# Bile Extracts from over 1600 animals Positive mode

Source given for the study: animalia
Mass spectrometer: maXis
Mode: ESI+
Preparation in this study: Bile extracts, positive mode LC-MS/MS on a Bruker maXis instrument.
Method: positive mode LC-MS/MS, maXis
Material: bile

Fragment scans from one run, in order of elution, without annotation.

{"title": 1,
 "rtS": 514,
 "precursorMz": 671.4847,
 "peak_mz": [123.1145, 125.0988, 197.1250, 198.0890, 243.1385, 251.1286, 335.1391, 335.2192, 336.2142, 337.2300, 337.2668, 391.2449, 392.2475, 393.2572, 531.3537, 532.3723, 545.3826, 557.3719, 558.3861, 571.3938, 572.3841, 609.4457, 637.4213, 668.4359, 668.4816, 668.5086, 669.4807, 671.4830],
 "intensity": [1, 1, 1, 1, 1, 1, 1, 11, 2, 1, 1, 6, 1, 2, 2, 1, 1, 1, 1, 1, 1, 1, 1, 1, 1, 1, 2, 100]}

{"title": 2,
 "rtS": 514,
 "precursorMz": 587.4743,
 "peak_mz": [145.1028, 173.1210, 254.2782, 277.2103, 306.3221, 345.3328, 349.2050, 359.2501, 359.3024, 360.2843, 361.2838, 372.3260, 373.3200, 387.2415, 387.3325, 388.3203, 389.3240, 391.3452, 405.2948, 415.3247, 433.3350, 434.3361, 545.4659, 546.4673, 547.4806, 585.4186, 585.4608, 587.4725],
 "intensity": [1, 1, 1, 1, 1, 1, 3, 1, 3, 2, 1, 2, 2, 1, 14, 16, 4, 1, 2, 1, 11, 3, 5, 2, 3, 2, 2, 100]}

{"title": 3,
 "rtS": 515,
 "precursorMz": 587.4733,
 "peak_mz": [306.3126, 345.3219, 346.3252, 349.2059, 359.2947, 372.3236, 373.3212, 374.3091, 387.2133, 387.3333, 388.3193, 389.3209, 391.3325, 433.3393, 434.3451, 435.3384, 541.4708, 545.4631, 546.4686, 547.4789, 569.4603, 585.4607, 587.4726],
 "intensity": [1, 1, 1, 3, 1, 1, 1, 1, 1, 22, 18, 5, 1, 14, 3, 1, 1, 9, 3, 1, 1, 1, 100]}

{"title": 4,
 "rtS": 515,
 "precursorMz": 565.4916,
 "peak_mz": [130.0854, 173.0937, 240.2658, 254.2849, 306.3128, 307.3149, 308.3277, 323.3409, 324.3253, 351.3343, 352.3160, 365.3496, 366.3340, 367.3391, 369.3440, 370.3477, 411.3546, 412.3547, 523.4798, 524.4840, 525.4865],
 "intensity": [7, 3, 3, 5, 36, 9, 6, 4, 5, 2, 2, 13, 25, 7, 51, 12, 8, 2, 100, 41, 6]}

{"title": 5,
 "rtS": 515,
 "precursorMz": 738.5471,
 "peak_mz": [120.9680, 123.0382, 123.1155, 161.1348, 184.0717, 185.0806, 185.1274, 312.1417, 484.3151, 485.3298, 505.3764, 533.3784, 597.4645, 599.5153, 609.3807, 609.4569, 610.4770, 611.4719, 671.3882, 671.4785, 672.4893, 677.4655, 678.4774, 735.4324, 735.5207, 736.4435, 736.5421, 738.5479],
 "intensity": [1, 1, 1, 1, 4, 1, 2, 1, 2, 1, 1, 2, 2, 1, 1, 4, 3, 1, 1, 2, 1, 1, 1, 2, 3, 1, 2, 100]}

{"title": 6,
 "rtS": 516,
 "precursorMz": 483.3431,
 "peak_mz": [135.1201, 149.0896, 155.0681, 179.1748, 191.0619, 201.1041, 202.0198, 217.0473, 235.0562, 243.0623, 292.2888, 437.3326, 438.2699, 438.3315, 441.2969, 465.3199, 466.3432, 467.4039, 468.3184, 468.4002, 469.2459, 469.3192, 470.3173, 480.3513, 481.2711, 481.3590, 481.4155, 483.3395],
 "intensity": [2, 3, 3, 2, 3, 10, 4, 27, 23, 8, 4, 33, 4, 7, 3, 3, 3, 7, 50, 2, 3, 20, 2, 3, 2, 20, 5, 100]}

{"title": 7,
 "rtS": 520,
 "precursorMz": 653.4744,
 "peak_mz": [95.0797, 115.0898, 123.1144, 158.9699, 163.1173, 169.0475, 225.1123, 226.2536, 244.9786, 299.2025, 317.2144, 319.1855, 337.2676, 337.2905, 373.1935, 373.2354, 374.2346, 376.2102, 376.2560, 377.2642, 397.2536, 650.4819, 650.5115, 650.5925, 651.4514, 651.5032, 651.5508, 653.4727],
 "intensity": [2, 3, 4, 2, 2, 2, 3, 2, 2, 3, 7, 5, 2, 2, 2, 4, 3, 3, 9, 4, 2, 5, 5, 2, 6, 5, 2, 100]}

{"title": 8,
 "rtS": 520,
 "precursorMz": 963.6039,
 "peak_mz": [141.0780, 176.0774, 327.2281, 340.2768, 341.1341, 401.2261, 403.1938, 420.8575, 467.3168, 470.2996, 483.2645, 485.3340, 502.2791, 502.3647, 537.3660, 541.4642, 576.3680, 681.3328, 685.3903, 802.5459, 835.6479, 959.5809, 959.6705, 960.5919, 960.6429, 960.6903, 961.6278, 963.5990],
 "intensity": [4, 5, 4, 6, 4, 5, 7, 6, 4, 4, 6, 4, 7, 5, 5, 4, 5, 10, 5, 5, 5, 4, 4, 5, 4, 5, 7, 100]}

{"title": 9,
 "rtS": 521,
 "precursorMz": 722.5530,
 "peak_mz": [133.0989, 184.0041, 184.0428, 184.0694, 200.9614, 203.0530, 266.2788, 272.2632, 284.2964, 285.2995, 304.2514, 538.5110, 539.5291, 540.5333, 557.5251, 653.4771, 718.5041, 719.4670, 719.5240, 720.3684, 720.5304, 722.5523],
 "intensity": [1, 2, 1, 2, 1, 1, 1, 1, 1, 1, 1, 2, 3, 1, 1, 1, 1, 1, 2, 1, 2, 100]}

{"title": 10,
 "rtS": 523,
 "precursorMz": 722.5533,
 "peak_mz": [183.9956, 184.0716, 185.1324, 203.0558, 266.2788, 267.2891, 284.3050, 285.2924, 304.2432, 381.2728, 407.2525, 407.2784, 419.3362, 441.2966, 471.3082, 537.3603, 538.5154, 539.4334, 539.5220, 560.5059, 653.4674, 705.4460, 719.3983, 719.4368, 719.5297, 720.4999, 720.6023, 722.5514],
 "intensity": [1, 3, 1, 1, 2, 1, 1, 1, 1, 1, 1, 1, 1, 1, 1, 1, 2, 1, 6, 1, 1, 1, 1, 1, 5, 2, 2, 100]}

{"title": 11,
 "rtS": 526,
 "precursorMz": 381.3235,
 "peak_mz": [158.0820, 159.0695, 159.0928, 171.0929, 172.0978, 185.1059, 186.1100, 199.1201, 200.1290, 211.1187, 213.1297, 226.1487, 227.1550, 241.1584, 283.2152, 339.2643, 340.2975, 340.3620, 341.3591, 381.3235],
 "intensity": [4, 1, 3, 11, 2, 3, 1, 1, 1, 1, 1, 1, 1, 1, 1, 1, 1, 1, 1, 100]}

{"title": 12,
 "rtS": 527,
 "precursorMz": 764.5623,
 "peak_mz": [125.0018, 184.0735, 185.0774, 186.0604, 186.0821, 282.2723, 441.2906, 469.3448, 482.2953, 483.3246, 511.3429, 582.5543, 602.5258, 623.5083, 625.3563, 625.4142, 625.5003, 626.4178, 626.4653, 635.4730, 697.4833, 705.5162, 747.5658, 761.5099, 762.4304, 762.4877, 762.5582, 764.5637],
 "intensity": [3, 78, 10, 2, 3, 3, 3, 2, 2, 2, 2, 4, 2, 2, 2, 4, 2, 3, 2, 2, 2, 2, 2, 4, 2, 3, 7, 100]}

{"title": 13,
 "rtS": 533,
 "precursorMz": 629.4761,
 "peak_mz": [115.0897, 185.0853, 185.1124, 201.1344, 209.1137, 235.0706, 235.1345, 249.1417, 277.2231, 301.1816, 317.1989, 335.1889, 335.2273, 343.2279, 348.2243, 349.2303, 350.2343, 370.2599, 373.2442, 458.3749, 469.3101, 470.3253, 515.3635, 574.4731, 626.4374, 626.4744, 627.4575, 629.4732],
 "intensity": [3, 3, 15, 3, 3, 3, 4, 6, 3, 3, 10, 3, 3, 3, 4, 47, 8, 3, 3, 3, 5, 3, 3, 7, 3, 3, 29, 100]}

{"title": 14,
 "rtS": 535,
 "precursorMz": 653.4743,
 "peak_mz": [226.1445, 317.2076, 318.2115, 319.2243, 337.2700, 339.2800, 373.1724, 373.2345, 374.2313, 375.2514, 650.4980, 651.4639, 651.5107, 653.4731],
 "intensity": [1, 10, 1, 1, 1, 1, 1, 5, 1, 1, 1, 2, 1, 100]}

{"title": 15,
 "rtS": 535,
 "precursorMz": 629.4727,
 "peak_mz": [135.1170, 149.1353, 151.0955, 163.1567, 179.1419, 180.1463, 185.1078, 209.1176, 235.1271, 235.1731, 249.1489, 263.2301, 277.2135, 278.2175, 321.2256, 337.2721, 343.2309, 349.2349, 350.2324, 351.2121, 351.2484, 370.2300, 371.2159, 613.4777, 626.4238, 626.4744, 627.4578, 629.4725],
 "intensity": [12, 8, 7, 9, 51, 8, 18, 42, 10, 11, 11, 9, 36, 13, 9, 17, 9, 64, 15, 8, 25, 47, 11, 15, 11, 8, 36, 100]}

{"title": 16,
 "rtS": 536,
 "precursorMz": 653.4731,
 "peak_mz": [147.1174, 179.1401, 263.2463, 299.1929, 317.2072, 318.2106, 319.2177, 337.2724, 338.2673, 339.2493, 339.2868, 341.2013, 373.2293, 374.2400, 375.2436, 597.4677, 650.4862, 650.5849, 651.3920, 651.4586, 651.5002, 653.4734],
 "intensity": [1, 1, 1, 1, 23, 3, 1, 2, 1, 1, 1, 1, 8, 2, 1, 1, 1, 1, 1, 1, 2, 100]}

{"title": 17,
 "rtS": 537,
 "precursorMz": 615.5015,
 "peak_mz": [135.1150, 147.1141, 237.2303, 323.3447, 334.2546, 345.3127, 359.2122, 377.2299, 387.2519, 387.3315, 388.3162, 389.3190, 391.3363, 407.2679, 433.1563, 433.2868, 433.3396, 434.2681, 434.3359, 435.3248, 483.3291, 573.4993, 574.4901, 575.4689, 597.4868, 612.4552, 613.4600, 615.5032],
 "intensity": [1, 1, 1, 1, 1, 1, 1, 1, 1, 21, 16, 4, 2, 1, 1, 3, 10, 1, 4, 1, 1, 7, 2, 1, 1, 1, 7, 100]}

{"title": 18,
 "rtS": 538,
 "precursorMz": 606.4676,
 "peak_mz": [128.1469, 129.1458, 140.1069, 195.0978, 209.1142, 249.1485, 268.2973, 279.2329, 293.2041, 319.2250, 324.2079, 325.2148, 326.2174, 327.2334, 348.1620, 348.2478, 349.2421, 350.2368, 351.2361, 378.4060, 549.4575, 550.4548, 603.4359, 604.4111, 604.4504, 604.4987, 604.5514, 606.4702],
 "intensity": [6, 2, 3, 2, 4, 5, 6, 3, 3, 5, 3, 7, 5, 4, 4, 44, 20, 7, 2, 5, 4, 2, 12, 7, 8, 13, 5, 100]}

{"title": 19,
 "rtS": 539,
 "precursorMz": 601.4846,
 "peak_mz": [135.1095, 158.1124, 173.0476, 209.1053, 243.1139, 266.2607, 268.2919, 277.2226, 296.3394, 319.2269, 320.2228, 325.2162, 343.2216, 344.2061, 344.2387, 347.2069, 349.1887, 349.2357, 363.2211, 532.4498, 541.4395, 559.4811, 560.3683, 560.4848, 598.4379, 599.4397, 599.4729, 601.4874],
 "intensity": [2, 1, 1, 2, 1, 1, 2, 1, 2, 6, 2, 3, 4, 1, 1, 2, 1, 3, 4, 2, 1, 14, 1, 5, 1, 5, 7, 100]}

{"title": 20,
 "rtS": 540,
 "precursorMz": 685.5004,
 "peak_mz": [213.0896, 214.1669, 216.9247, 256.1355, 260.1282, 349.2325, 351.2470, 370.2379, 405.2539, 406.2713, 435.2844, 483.3289, 531.3718, 602.4825, 624.4916, 625.3642, 625.4015, 625.4819, 627.4277, 627.5001, 628.4385, 629.4672, 682.4706, 682.5060, 683.3889, 683.4383, 683.4904, 685.4911],
 "intensity": [3, 5, 6, 4, 4, 21, 9, 4, 10, 5, 6, 5, 8, 5, 4, 5, 6, 5, 11, 4, 10, 4, 8, 7, 4, 12, 17, 100]}

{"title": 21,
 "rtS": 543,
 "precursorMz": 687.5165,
 "peak_mz": [266.2852, 331.2228, 337.2570, 349.2148, 351.2472, 352.1745, 352.2471, 353.2485, 407.2801, 409.2704, 483.3202, 623.4482, 627.3755, 627.4264, 628.4504, 631.3146, 631.3732, 631.4879, 632.4139, 632.4895, 633.4931, 684.4930, 684.5493, 684.5830, 685.3362, 685.3947, 685.5010, 687.5156],
 "intensity": [2, 2, 3, 3, 25, 2, 6, 2, 5, 2, 2, 2, 2, 4, 2, 2, 2, 36, 2, 11, 2, 3, 2, 3, 2, 3, 14, 100]}

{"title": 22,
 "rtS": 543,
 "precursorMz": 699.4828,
 "peak_mz": [269.1388, 286.2202, 287.1924, 301.2112, 313.2758, 319.1966, 319.2284, 375.2469, 395.2557, 403.3695, 427.2586, 457.2604, 554.4610, 631.3569, 631.4918, 632.3694, 632.4908, 633.4985, 634.4797, 669.4101, 669.4818, 670.4899, 671.4863, 696.5089, 696.5650, 697.4582, 697.5493, 699.4922],
 "intensity": [3, 3, 10, 4, 5, 3, 7, 3, 3, 3, 17, 9, 4, 3, 100, 5, 38, 12, 3, 6, 17, 11, 6, 4, 3, 7, 7, 43]}

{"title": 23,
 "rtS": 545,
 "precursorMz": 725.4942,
 "peak_mz": [313.2094, 319.2181, 427.2524, 655.4965, 657.5040, 658.5081, 659.4632, 659.5119, 660.4817, 695.4896, 696.4992, 723.4873, 723.5559],
 "intensity": [2, 4, 4, 4, 100, 49, 3, 9, 3, 8, 3, 3, 4]}

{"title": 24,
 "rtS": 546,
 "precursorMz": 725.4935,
 "peak_mz": [145.1075, 313.2018, 319.2015, 319.2243, 325.2185, 339.2953, 375.2521, 427.2283, 427.2607, 655.4932, 656.4960, 657.3121, 657.5027, 658.5038, 659.5151, 695.5015, 696.4995, 722.5612, 722.6000, 723.4642, 723.5190, 725.4874],
 "intensity": [2, 3, 4, 6, 3, 2, 4, 3, 3, 5, 5, 4, 100, 41, 12, 11, 7, 3, 4, 8, 8, 13]}

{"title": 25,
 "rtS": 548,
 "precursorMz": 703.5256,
 "peak_mz": [158.9634, 161.1224, 185.1105, 216.9229, 223.1262, 226.9540, 262.1420, 281.1377, 335.2383, 391.2427, 435.2749, 436.2934, 440.3366, 576.4955, 616.5037, 632.4960, 635.4819, 669.4778, 670.4791, 685.5060, 700.4296, 700.5427, 700.5856, 701.3654, 701.4197, 701.4886, 701.5411, 703.5298],
 "intensity": [7, 6, 9, 7, 6, 14, 6, 12, 5, 6, 16, 8, 6, 13, 11, 10, 8, 7, 6, 7, 9, 14, 10, 6, 7, 26, 37, 100]}

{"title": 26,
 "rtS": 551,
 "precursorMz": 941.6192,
 "peak_mz": [140.0700, 216.9179, 226.9480, 313.2751, 357.2511, 385.2215, 497.3093, 523.3322, 539.2520, 566.3846, 599.4811, 659.2735, 659.3589, 660.3687, 685.3702, 686.3553, 686.3894, 779.5727, 780.5919, 813.5462, 814.5153, 882.6559, 883.6809, 928.0337, 938.7311, 939.6165, 939.6935, 941.6224],
 "intensity": [1, 1, 1, 1, 1, 1, 2, 1, 1, 1, 2, 3, 7, 4, 4, 1, 2, 2, 1, 3, 1, 3, 1, 1, 1, 2, 4, 100]}

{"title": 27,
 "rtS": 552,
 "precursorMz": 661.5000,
 "peak_mz": [181.0838, 240.2676, 303.2303, 313.2659, 317.2110, 319.1881, 319.2181, 321.2441, 343.2230, 349.1843, 349.2391, 350.1882, 351.2481, 378.2524, 405.2502, 406.2716, 507.3615, 617.4725, 625.4250, 627.4282, 628.5035, 629.4717, 630.4974, 657.4401, 658.5027, 659.3624, 659.5121, 661.5060],
 "intensity": [4, 5, 6, 6, 5, 5, 7, 5, 4, 5, 23, 4, 8, 4, 8, 4, 5, 4, 9, 8, 4, 4, 5, 8, 45, 6, 44, 100]}

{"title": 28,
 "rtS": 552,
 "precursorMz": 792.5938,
 "peak_mz": [144.0998, 184.0729, 185.0711, 216.9229, 368.2430, 482.3125, 511.3358, 535.2828, 536.2704, 592.5854, 610.5725, 628.5732, 655.3984, 655.4861, 656.4293, 656.4980, 657.5111, 658.5222, 679.5002, 725.5287, 733.5199, 733.5588, 734.5460, 789.5533, 789.5998, 790.5579, 790.6395, 792.5950],
 "intensity": [1, 10, 2, 1, 1, 2, 2, 1, 1, 1, 2, 1, 1, 3, 2, 2, 1, 1, 1, 1, 1, 1, 1, 2, 2, 2, 1, 100]}

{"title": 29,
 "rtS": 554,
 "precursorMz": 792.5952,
 "peak_mz": [124.0857, 184.0728, 264.2666, 265.2523, 282.2794, 300.2849, 365.2209, 367.2421, 482.3140, 511.3159, 512.3561, 610.5802, 611.5807, 612.5628, 628.5979, 655.4907, 657.5098, 659.5358, 722.4838, 733.5438, 759.5588, 773.5734, 776.5799, 789.4995, 789.5747, 790.4497, 790.5840, 792.5953],
 "intensity": [1, 14, 2, 1, 4, 2, 1, 3, 1, 2, 2, 5, 3, 2, 2, 2, 1, 3, 1, 2, 1, 1, 2, 2, 4, 2, 4, 100]}

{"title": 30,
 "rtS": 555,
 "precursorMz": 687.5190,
 "peak_mz": [135.1204, 249.1359, 266.2838, 317.2169, 319.2186, 339.2581, 339.2909, 349.1638, 349.2315, 350.2385, 351.2404, 373.2274, 375.2391, 405.2565, 407.2570, 533.3757, 587.4301, 621.4830, 627.4046, 629.4493, 629.4877, 633.5021, 657.3850, 684.4908, 684.5265, 685.3917, 685.4877, 687.5154],
 "intensity": [2, 2, 2, 1, 1, 2, 3, 2, 13, 3, 4, 2, 2, 8, 3, 2, 2, 2, 2, 1, 2, 3, 2, 3, 4, 2, 7, 100]}

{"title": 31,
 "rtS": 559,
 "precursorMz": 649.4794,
 "peak_mz": [109.0981, 199.0704, 200.0671, 204.1111, 205.0929, 222.1203, 243.0992, 285.1357, 319.2239, 341.1787, 341.2016, 343.2113, 367.2207, 382.2004, 395.2079, 395.2614, 438.3762, 451.3479, 468.3535, 469.3414, 470.3563, 631.4191, 645.5154, 646.5037, 647.3668, 647.4713, 647.5145, 649.4796],
 "intensity": [2, 2, 2, 17, 2, 2, 2, 2, 2, 4, 6, 2, 2, 2, 2, 3, 3, 2, 25, 6, 2, 2, 2, 5, 2, 7, 11, 100]}

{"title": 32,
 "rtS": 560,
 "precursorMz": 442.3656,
 "peak_mz": [171.0792, 217.1122, 230.1154, 244.1297, 245.1283, 286.1566, 314.2206, 384.2971, 399.3346, 400.3558, 401.3691, 414.3793, 424.3451, 427.3398, 428.3467, 440.3624, 442.3654],
 "intensity": [5, 18, 16, 13, 7, 5, 8, 6, 11, 15, 11, 8, 5, 30, 14, 5, 100]}

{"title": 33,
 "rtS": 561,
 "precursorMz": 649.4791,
 "peak_mz": [135.0035, 161.0211, 204.1117, 223.1247, 224.2349, 243.2044, 244.1025, 291.2306, 317.2378, 335.2643, 341.2012, 343.2249, 371.2138, 391.2635, 395.2130, 395.2485, 423.3343, 468.3513, 476.4082, 591.4163, 620.5894, 646.4649, 646.5110, 647.2731, 647.3833, 647.4725, 647.5240, 649.4729],
 "intensity": [7, 7, 8, 8, 7, 8, 10, 8, 7, 10, 20, 8, 8, 8, 10, 11, 8, 20, 8, 9, 13, 12, 36, 8, 8, 29, 27, 100]}

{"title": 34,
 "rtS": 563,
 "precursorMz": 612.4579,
 "peak_mz": [149.1107, 216.9208, 243.2060, 259.1761, 283.2729, 284.2664, 287.1846, 303.1836, 327.2242, 328.2306, 331.2223, 331.2581, 332.2224, 333.2366, 334.2169, 348.2393, 370.1056, 370.1606, 370.2327, 371.2286, 373.2918, 387.3254, 609.3405, 609.4618, 610.3403, 610.4410, 610.4883, 612.4577],
 "intensity": [4, 5, 5, 4, 10, 5, 4, 18, 18, 7, 26, 6, 8, 7, 5, 4, 7, 6, 100, 17, 7, 5, 20, 4, 26, 14, 8, 93]}

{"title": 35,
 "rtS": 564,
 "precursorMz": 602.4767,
 "peak_mz": [143.0255, 146.9990, 165.0915, 197.1506, 200.1620, 219.1747, 221.1178, 229.1635, 249.1335, 268.2989, 291.1840, 296.3210, 303.1855, 322.2983, 323.1974, 325.1795, 334.2123, 348.2540, 360.2263, 361.2570, 583.4595, 585.4998, 599.4717, 600.3998, 600.4710, 600.4992, 600.5350, 602.4690],
 "intensity": [4, 4, 4, 4, 5, 3, 4, 4, 4, 13, 4, 4, 4, 4, 8, 3, 3, 4, 12, 7, 5, 4, 12, 5, 5, 5, 6, 100]}

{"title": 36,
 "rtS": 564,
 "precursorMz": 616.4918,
 "peak_mz": [173.0897, 209.1140, 237.1405, 251.1689, 285.0977, 331.2178, 332.2315, 335.2591, 336.2501, 341.3086, 348.2523, 359.2566, 373.2127, 373.2778, 387.2921, 388.3017, 414.3351, 514.3400, 559.4909, 560.3687, 560.5003, 561.5048, 613.4613, 613.5073, 614.4103, 614.4504, 614.4951, 616.4980],
 "intensity": [3, 5, 3, 4, 5, 8, 4, 29, 6, 4, 7, 3, 3, 11, 12, 4, 3, 4, 3, 5, 17, 9, 9, 9, 5, 13, 11, 100]}

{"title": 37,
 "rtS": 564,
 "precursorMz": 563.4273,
 "peak_mz": [97.0639, 119.0874, 137.0963, 150.1065, 195.1429, 198.1149, 214.1749, 217.1538, 300.3067, 351.2491, 352.2189, 352.2431, 362.3266, 365.2620, 379.2479, 419.2890, 419.3182, 420.3192, 433.2550, 433.3267, 434.3270, 493.9856, 560.3275, 560.4955, 561.2505, 561.3655, 561.4973, 563.4243],
 "intensity": [3, 5, 3, 4, 3, 4, 4, 3, 3, 12, 3, 5, 3, 7, 3, 4, 5, 5, 5, 11, 4, 3, 4, 100, 3, 7, 73, 56]}

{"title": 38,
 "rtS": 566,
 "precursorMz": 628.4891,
 "peak_mz": [261.1424, 289.1786, 299.1751, 303.1912, 317.2087, 319.2199, 343.2205, 560.3992, 560.4976, 561.5030, 562.4369, 562.5092, 625.3533, 625.4875, 626.4133, 626.4539, 626.4992, 628.4937],
 "intensity": [3, 4, 2, 3, 2, 3, 4, 9, 100, 48, 2, 8, 2, 7, 3, 4, 6, 10]}

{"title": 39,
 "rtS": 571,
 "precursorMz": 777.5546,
 "peak_mz": [216.9090, 331.2155, 333.2364, 335.2226, 337.2707, 351.2101, 353.2373, 367.2506, 440.2796, 469.3673, 479.3455, 493.3146, 495.3481, 496.3507, 497.3078, 497.3578, 498.3097, 499.3156, 648.5182, 649.5034, 709.5174, 717.5364, 759.5296, 759.5643, 773.5739, 774.5433, 775.5715, 777.5629],
 "intensity": [6, 8, 11, 6, 7, 6, 4, 7, 4, 10, 7, 8, 17, 6, 11, 8, 12, 9, 5, 5, 5, 5, 5, 7, 6, 9, 36, 100]}

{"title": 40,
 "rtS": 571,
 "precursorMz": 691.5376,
 "peak_mz": [98.0981, 180.1195, 189.1638, 195.0885, 266.2286, 266.2827, 267.2821, 301.2129, 351.2196, 351.2510, 353.2619, 354.2690, 397.3140, 407.2765, 408.2675, 433.2850, 435.2855, 629.4290, 659.5039, 671.5101, 687.4904, 688.4635, 688.5110, 688.5494, 688.5854, 689.4086, 689.5261, 689.6213],
 "intensity": [6, 7, 6, 7, 8, 26, 13, 8, 8, 8, 11, 8, 8, 7, 7, 7, 8, 7, 6, 6, 6, 16, 17, 16, 20, 10, 100, 8]}

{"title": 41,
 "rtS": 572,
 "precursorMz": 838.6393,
 "peak_mz": [107.0863, 146.9824, 147.0784, 159.1099, 184.0757, 191.1853, 215.0618, 226.9494, 279.2094, 317.2049, 410.2810, 430.2370, 561.4417, 585.4500, 723.4811, 777.5409, 781.5793, 801.6476, 824.6284, 834.5800, 835.5996, 835.6736, 836.5983, 836.6780, 838.6328],
 "intensity": [3, 3, 3, 3, 6, 3, 3, 4, 3, 3, 3, 3, 3, 3, 3, 7, 3, 4, 4, 3, 11, 5, 8, 7, 100]}

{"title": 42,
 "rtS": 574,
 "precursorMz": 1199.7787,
 "peak_mz": [389.1855, 1197.7964, 1199.7771],
 "intensity": [6, 6, 100]}

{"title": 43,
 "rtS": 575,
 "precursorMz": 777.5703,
 "peak_mz": [223.1362, 331.2237, 332.1945, 333.1802, 333.2337, 353.2318, 353.2510, 367.2324, 433.3018, 479.3467, 481.3448, 493.3046, 495.3219, 495.3569, 497.3084, 498.3024, 499.3336, 523.3297, 577.4285, 720.6172, 773.5554, 774.4918, 774.5721, 774.6187, 775.4583, 775.4993, 775.5820, 777.5594],
 "intensity": [4, 10, 8, 5, 4, 5, 5, 5, 7, 4, 4, 5, 7, 7, 30, 8, 5, 4, 5, 5, 4, 4, 7, 6, 5, 6, 31, 100]}

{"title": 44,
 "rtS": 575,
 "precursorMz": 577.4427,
 "peak_mz": [221.1541, 310.2720, 365.2628, 366.2695, 367.2733, 404.4169, 433.2019, 433.3270, 434.3274, 435.3356, 575.4677, 577.4418],
 "intensity": [1, 1, 23, 5, 1, 1, 1, 31, 8, 1, 1, 100]}

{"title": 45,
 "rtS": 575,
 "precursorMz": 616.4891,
 "peak_mz": [163.0693, 297.1472, 331.2055, 332.2256, 333.1915, 333.2401, 334.2399, 348.2485, 349.2487, 362.2632, 363.2570, 364.2797, 433.3676, 562.5224, 613.3820, 613.4845, 614.3650, 614.4093, 614.4874, 616.4910],
 "intensity": [1, 1, 1, 1, 1, 3, 1, 5, 1, 13, 3, 1, 1, 1, 1, 3, 1, 1, 5, 100]}

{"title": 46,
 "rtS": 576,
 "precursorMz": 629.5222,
 "peak_mz": [163.0547, 361.3122, 370.2270, 371.2185, 387.1871, 387.2951, 388.2379, 388.2981, 389.3082, 504.4630, 560.4918, 562.5192, 563.5204, 626.4791, 627.4871, 629.5234],
 "intensity": [2, 1, 1, 1, 2, 56, 1, 15, 2, 1, 1, 9, 5, 4, 7, 100]}

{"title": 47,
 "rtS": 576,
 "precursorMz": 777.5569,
 "peak_mz": [147.0420, 158.9653, 265.2801, 311.2092, 331.1861, 331.2284, 332.1830, 333.2037, 353.2358, 367.2432, 433.3043, 470.3634, 475.3161, 477.3469, 493.3290, 495.2842, 495.3376, 497.2930, 497.3296, 499.3305, 525.3514, 645.5100, 720.5887, 773.5520, 774.5675, 774.6496, 775.4634, 775.5787],
 "intensity": [10, 10, 9, 8, 12, 27, 65, 13, 9, 32, 23, 11, 10, 10, 17, 12, 32, 21, 33, 11, 14, 12, 13, 11, 44, 18, 10, 100]}

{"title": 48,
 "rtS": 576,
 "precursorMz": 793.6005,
 "peak_mz": [184.0798, 185.0665, 216.9289, 226.9618, 324.2045, 331.2237, 341.1864, 349.2225, 351.2307, 365.2401, 366.1804, 367.2434, 368.2471, 509.3266, 510.3842, 511.3333, 577.4706, 595.4773, 659.4919, 669.5125, 723.5206, 733.5256, 734.5090, 734.5575, 789.6044, 790.5386, 790.6008, 791.6079],
 "intensity": [9, 8, 9, 10, 8, 7, 7, 7, 8, 10, 7, 100, 29, 7, 8, 11, 7, 8, 7, 13, 7, 29, 9, 10, 7, 8, 21, 87]}

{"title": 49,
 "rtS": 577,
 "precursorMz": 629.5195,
 "peak_mz": [105.0725, 133.0987, 164.0728, 218.9233, 247.0826, 277.2063, 282.2833, 302.1724, 343.2156, 366.3114, 370.2293, 371.2244, 377.2621, 387.2057, 387.2401, 387.2950, 388.2982, 389.3104, 495.3704, 562.4468, 562.5126, 563.4974, 626.4803, 626.5378, 627.4060, 627.4543, 627.4853, 629.5200],
 "intensity": [3, 3, 2, 3, 4, 3, 3, 2, 4, 3, 13, 4, 4, 4, 10, 41, 12, 3, 5, 7, 36, 7, 11, 3, 10, 19, 19, 100]}

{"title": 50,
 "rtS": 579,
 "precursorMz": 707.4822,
 "peak_mz": [325.2156, 439.2033, 639.3043, 639.4925, 640.4982, 641.5038, 705.5178],
 "intensity": [3, 3, 3, 100, 49, 12, 5]}

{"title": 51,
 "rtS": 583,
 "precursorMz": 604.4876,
 "peak_mz": [162.1520, 239.2437, 298.1315, 362.1779, 362.2649, 363.2773, 602.4189, 602.4514, 604.4908],
 "intensity": [2, 2, 2, 2, 16, 4, 2, 2, 100]}
